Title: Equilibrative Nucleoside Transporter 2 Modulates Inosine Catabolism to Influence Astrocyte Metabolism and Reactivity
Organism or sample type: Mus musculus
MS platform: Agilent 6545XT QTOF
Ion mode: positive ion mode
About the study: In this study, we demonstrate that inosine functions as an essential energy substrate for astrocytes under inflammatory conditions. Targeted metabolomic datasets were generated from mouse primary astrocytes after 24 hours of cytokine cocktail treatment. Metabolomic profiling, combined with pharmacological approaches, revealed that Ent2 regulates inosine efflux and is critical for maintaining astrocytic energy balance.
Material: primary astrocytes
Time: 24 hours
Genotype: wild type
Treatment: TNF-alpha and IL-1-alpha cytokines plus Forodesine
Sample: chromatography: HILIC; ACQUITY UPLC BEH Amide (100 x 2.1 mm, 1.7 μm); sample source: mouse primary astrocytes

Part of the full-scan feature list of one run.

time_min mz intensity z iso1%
2.50 167.107 8.7e2 - -
2.50 141.010 6.7e2 - -
2.50 233.014 6.0e2 - -
2.50 113.016 4.8e2 - -
2.50 228.005 4.4e2 - -
2.51 94.041 9.8e2 - -
2.51 115.076 8.7e2 - -
2.51 106.065 8.4e2 - -
2.51 155.026 7.3e2 - -
2.51 155.007 7.0e2 - -
2.51 108.055 5.4e2 - -
2.51 337.141 5.2e2 - -
2.51 497.021 4.2e2 - -
2.51 125.096 3.9e2 - -
2.51 171.022 3.2e2 - -
2.51 140.125 2.9e2 - -
2.52 69.070 1.5e3 - -
2.52 183.002 8.9e2 - -
2.52 125.015 8.2e2 - -
2.52 107.049 7.2e2 - -
2.52 169.086 6.8e2 - -
2.52 85.065 5.1e2 - -
2.52 131.007 4.4e2 - -
2.52 156.076 6.6e2 - -
2.52 275.979 6.0e2 - -
2.52 198.123 5.7e2 - -
2.52 281.988 4.7e2 - -
2.52 231.025 4.7e2 - -
2.52 234.090 4.6e2 - -
2.52 156.112 4.3e2 - -
2.52 87.044 4.1e2 - -
2.52 88.039 3.0e2 - -
2.52 208.117 2.8e2 - -
2.53 96.056 5.2e2 - -
2.53 261.174 3.5e2 - -
2.53 297.961 3.1e2 - -
2.54 104.053 1.5e3 - -
2.54 150.058 1.3e3 - -
2.54 198.196 8.9e2 - -
2.54 125.071 8.5e2 - -
